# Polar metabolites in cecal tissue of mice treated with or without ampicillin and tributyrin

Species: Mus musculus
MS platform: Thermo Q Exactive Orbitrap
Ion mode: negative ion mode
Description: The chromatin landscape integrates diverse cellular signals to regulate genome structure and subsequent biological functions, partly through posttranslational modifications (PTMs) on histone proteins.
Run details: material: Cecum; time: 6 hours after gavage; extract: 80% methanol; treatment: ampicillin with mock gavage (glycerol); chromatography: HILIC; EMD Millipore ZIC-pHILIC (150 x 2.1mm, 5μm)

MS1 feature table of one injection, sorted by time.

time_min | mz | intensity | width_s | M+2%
24.47 | 129.039 | 3.6e4 | 487 | -
24.50 | 122.988 | 1.1e5 | 62 | -
24.53 | 159.979 | 7.9e4 | 410 | -
24.57 | 72.996 | 6.2e4 | 36 | -
24.63 | 130.984 | 9.9e4 | 46 | -
24.76 | 117.929 | 7.1e4 | 146 | -
24.86 | 160.976 | 9.5e4 | 416 | -
25.03 | 90.028 | 1.2e5 | 30 | -
25.03 | 228.960 | 5.7e4 | 213 | -
25.06 | 121.030 | 8.6e4 | 164 | -
25.06 | 72.996 | 6.2e4 | 8 | -
25.06 | 123.056 | 4.2e4 | 427 | -
25.10 | 174.956 | 2.2e5 | 376 | -
25.10 | 118.966 | 4.5e4 | 426 | -
25.13 | 130.984 | 1.1e5 | 46 | -
25.16 | 98.025 | 9.6e4 | 60 | -
25.16 | 72.996 | 6.2e4 | 12 | -
25.20 | 101.025 | 1.8e5 | 291 | -
25.20 | 112.052 | 1.3e5 | 20 | -
25.20 | 103.040 | 1.1e5 | 229 | -
25.23 | 126.031 | 1.4e5 | 181 | -
25.23 | 90.028 | 1.3e5 | 64 | -
25.26 | 75.009 | 2.3e5 | 390 | -
25.26 | 116.035 | 7.4e4 | 139 | -
25.30 | 146.961 | 8.2e4 | 223 | -
25.33 | 114.989 | 3.7e4 | 136 | -
25.39 | 142.051 | 4.3e4 | 392 | -
25.43 | 106.041 | 1.8e5 | 22 | -
25.43 | 107.036 | 6.6e4 | 12 | -
25.43 | 100.004 | 6.4e4 | 201 | -
25.49 | 112.052 | 1.3e5 | 24 | -
25.66 | 130.984 | 9.8e4 | 16 | -
25.69 | 240.893 | 3.7e4 | 34 | -
25.79 | 72.996 | 6.2e4 | 28 | -
25.83 | 94.993 | 5.7e4 | 347 | -
25.89 | 122.025 | 1.0e5 | 32 | -
25.93 | 130.984 | 1.0e5 | 8 | -
25.93 | 117.019 | 5.4e4 | 265 | -
25.96 | 181.072 | 3.4e4 | 458 | -
26.03 | 127.015 | 6.5e4 | 72 | -
26.06 | 116.035 | 7.1e4 | 42 | -
26.06 | 107.036 | 5.8e4 | 8 | -
26.09 | 112.052 | 1.4e5 | 24 | -
26.16 | 98.025 | 9.4e4 | 56 | -
26.19 | 112.052 | 1.3e5 | 12 | -
26.29 | 72.996 | 6.1e4 | 18 | -
26.29 | 147.030 | 4.0e4 | 146 | -
26.36 | 206.973 | 1.2e5 | 245 | -
26.49 | 122.988 | 1.3e5 | 148 | -
26.53 | 150.983 | 3.0e5 | 309 | -
26.53 | 72.997 | 4.2e4 | 10 | -
26.56 | 146.961 | 7.0e4 | 76 | -
26.56 | 146.046 | 5.2e4 | 72 | -
26.59 | 130.984 | 9.6e4 | 40 | -
26.59 | 118.051 | 8.9e4 | 221 | -
26.59 | 107.036 | 3.8e4 | 18 | -
26.66 | 256.955 | 3.7e4 | 169 | -
26.69 | 200.965 | 4.4e4 | 243 | -
26.72 | 72.996 | 5.9e4 | 20 | -
26.76 | 130.051 | 7.2e4 | 92 | -
26.86 | 143.916 | 8.2e4 | 108 | -
26.89 | 127.015 | 5.8e4 | 46 | -
26.89 | 250.948 | 3.5e4 | 219 | -
26.92 | 338.197 | 6.7e4 | 20 | -
27.06 | 109.041 | 2.5e5 | 574 | -
27.09 | 107.036 | 1.7e5 | 8 | -
27.09 | 98.025 | 6.9e4 | 84 | -
27.09 | 145.052 | 6.1e4 | 8 | -
27.09 | 149.995 | 4.8e4 | 14 | -
27.12 | 89.941 | 4.5e4 | 70 | -
27.12 | 60.978 | 4.2e4 | 8 | -
27.16 | 111.000 | 4.5e4 | 16 | -
27.16 | 61.008 | 4.5e4 | 18 | -
27.16 | 125.900 | 3.5e4 | 6 | -
27.19 | 90.010 | 8.2e4 | 24 | -
27.19 | 72.996 | 5.9e4 | 8 | -
27.22 | 132.057 | 7.9e4 | 16 | -
27.22 | 145.052 | 7.6e4 | 6 | -
27.22 | 61.008 | 3.9e4 | 10 | -
27.32 | 145.052 | 7.0e4 | 8 | -
27.32 | 149.994 | 3.6e4 | 8 | -
27.39 | 61.008 | 5.3e4 | 12 | -
27.42 | 149.994 | 3.4e4 | 6 | -
27.46 | 112.052 | 2.9e5 | 26 | -
27.49 | 101.025 | 1.6e5 | 16 | -
27.49 | 130.087 | 6.0e4 | 26 | -
27.49 | 190.955 | 4.4e4 | 94 | -
27.52 | 123.902 | 9.9e4 | 50 | -
27.52 | 60.978 | 5.5e4 | 10 | -
27.56 | 88.041 | 2.0e5 | 26 | -
27.56 | 149.994 | 3.7e4 | 10 | -
27.59 | 145.052 | 1.2e5 | 8 | -
27.59 | 72.996 | 7.8e4 | 28 | -
27.59 | 107.045 | 5.3e4 | 12 | -
27.59 | 163.063 | 3.8e4 | 12 | -
27.59 | 125.900 | 3.7e4 | 8 | -
27.59 | 133.052 | 3.5e4 | 12 | -
27.59 | 118.041 | 3.4e4 | 10 | -
27.62 | 112.052 | 3.0e5 | 14 | -
27.62 | 103.999 | 6.0e4 | 106 | -
27.66 | 100.965 | 3.4e4 | 107 | -
27.79 | 123.902 | 1.1e5 | 36 | -
27.79 | 114.936 | 9.0e4 | 50 | -
27.79 | 61.008 | 7.9e4 | 10 | -
27.79 | 60.978 | 5.0e4 | 10 | -
27.79 | 149.994 | 4.4e4 | 14 | -
27.82 | 172.958 | 8.6e4 | 104 | -
27.82 | 206.929 | 4.8e4 | 102 | -
27.86 | 145.052 | 9.8e4 | 18 | -
27.86 | 121.052 | 4.9e4 | 18 | -
27.86 | 91.030 | 4.7e4 | 54 | -
27.86 | 131.036 | 3.7e4 | 6 | -
27.86 | 122.036 | 3.5e4 | 20 | -
27.89 | 88.041 | 2.6e5 | 18 | -
27.92 | 60.977 | 9.0e4 | 12 | -
27.99 | 130.087 | 1.0e5 | 12 | -
28.02 | 88.040 | 3.0e5 | 10 | -
28.02 | 92.026 | 6.8e4 | 36 | -
28.02 | 149.994 | 5.1e4 | 12 | -
28.02 | 66.010 | 4.3e4 | 8 | -
28.22 | 88.040 | 3.3e5 | 10 | -
28.22 | 94.981 | 1.8e5 | 78 | -
28.22 | 72.996 | 1.1e5 | 8 | -
28.22 | 61.008 | 1.1e5 | 12 | -
28.22 | 74.025 | 3.8e4 | 76 | -
28.26 | 145.052 | 6.9e4 | 10 | -
28.26 | 65.014 | 6.5e4 | 8 | -
28.26 | 91.030 | 5.4e4 | 20 | -
28.29 | 149.994 | 4.8e4 | 16 | -
28.32 | 61.009 | 8.0e4 | 8 | -
28.42 | 102.056 | 1.4e5 | 42 | -
28.45 | 88.040 | 3.7e5 | 14 | -
28.52 | 61.008 | 1.2e5 | 12 | -
28.52 | 60.978 | 8.3e4 | 10 | -
28.52 | 100.986 | 7.5e4 | 133 | -
28.52 | 206.082 | 3.5e4 | 111 | -
28.55 | 72.997 | 1.3e5 | 20 | -
28.55 | 114.936 | 6.2e4 | 16 | -
28.59 | 94.981 | 1.8e5 | 20 | -
28.59 | 102.056 | 1.6e5 | 10 | -
28.59 | 149.994 | 5.5e4 | 18 | -
28.65 | 61.008 | 1.2e5 | 6 | -
28.65 | 137.083 | 6.3e4 | 44 | -
28.69 | 60.978 | 9.0e4 | 10 | -
28.72 | 60.931 | 3.7e4 | 10 | -
28.75 | 109.041 | 3.2e5 | 32 | -
28.75 | 132.057 | 1.9e5 | 8 | -
28.75 | 145.052 | 1.4e5 | 10 | -
28.75 | 92.026 | 1.4e5 | 10 | -
28.75 | 68.014 | 1.3e5 | 8 | -
28.75 | 65.014 | 1.2e5 | 8 | -
28.75 | 66.010 | 1.1e5 | 8 | -
28.75 | 91.030 | 1.1e5 | 10 | -
28.75 | 65.998 | 9.9e4 | 12 | -
28.75 | 82.030 | 8.5e4 | 36 | -
28.75 | 136.052 | 8.2e4 | 22 | -
28.75 | 121.052 | 8.0e4 | 24 | -
28.75 | 120.057 | 7.9e4 | 12 | -
28.75 | 134.036 | 7.2e4 | 24 | -
28.75 | 133.052 | 7.1e4 | 10 | -
28.75 | 149.995 | 6.8e4 | 22 | -
28.75 | 122.036 | 6.2e4 | 22 | -
28.75 | 148.052 | 6.2e4 | 10 | -
28.75 | 150.067 | 6.1e4 | 34 | -
28.75 | 171.067 | 6.0e4 | 8 | -
28.75 | 98.025 | 5.9e4 | 42 | -
28.75 | 163.063 | 5.7e4 | 8 | -
28.75 | 130.041 | 5.6e4 | 24 | -
28.75 | 107.025 | 5.1e4 | 22 | -
28.75 | 118.041 | 4.9e4 | 24 | -
28.75 | 81.046 | 4.7e4 | 6 | -
28.75 | 159.068 | 4.5e4 | 10 | -
28.75 | 108.020 | 4.2e4 | 10 | -
28.75 | 131.037 | 4.1e4 | 6 | -
28.75 | 186.078 | 4.0e4 | 8 | -
28.75 | 105.046 | 3.9e4 | 6 | -
28.75 | 93.009 | 3.5e4 | 8 | -
28.85 | 157.123 | 3.8e4 | 50 | -
28.92 | 132.057 | 1.4e5 | 16 | -
28.92 | 91.030 | 8.1e4 | 12 | -
28.95 | 102.056 | 1.6e5 | 22 | -
28.95 | 72.996 | 1.5e5 | 41 | -
29.01 | 60.977 | 1.3e5 | 8 | -
29.01 | 131.036 | 5.4e4 | 18 | -
29.05 | 72.997 | 6.7e4 | 12 | -
29.11 | 60.977 | 1.4e5 | 18 | -
29.15 | 145.052 | 1.2e5 | 8 | -
29.15 | 114.936 | 7.8e4 | 18 | -
29.15 | 91.030 | 7.2e4 | 14 | -
29.15 | 163.063 | 5.1e4 | 8 | -
29.21 | 61.009 | 1.4e5 | 10 | -
29.25 | 60.931 | 4.7e4 | 6 | -
29.38 | 61.008 | 1.4e5 | 12 | -
29.38 | 114.936 | 8.4e4 | 6 | -
29.38 | 91.030 | 5.9e4 | 10 | -
29.51 | 60.978 | 1.4e5 | 10 | -
29.51 | 60.931 | 3.5e4 | 16 | -
29.57 | 60.962 | 3.5e4 | 18 | -
29.61 | 107.036 | 3.1e5 | 8 | -
29.61 | 91.030 | 8.6e4 | 16 | -
29.61 | 131.036 | 5.3e4 | 8 | -
29.61 | 81.046 | 3.4e4 | 12 | -
29.64 | 60.977 | 1.4e5 | 12 | -
29.64 | 114.936 | 9.8e4 | 18 | -
29.77 | 61.008 | 1.4e5 | 10 | -
29.90 | 96.057 | 4.4e4 | 12 | -
29.90 | 186.078 | 3.9e4 | 12 | -
29.90 | 105.046 | 3.9e4 | 14 | -
29.90 | 98.036 | 3.6e4 | 12 | -
29.94 | 131.036 | 6.7e4 | 12 | -
29.94 | 59.985 | 5.8e4 | 39 | -
29.94 | 94.005 | 4.1e4 | 8 | -
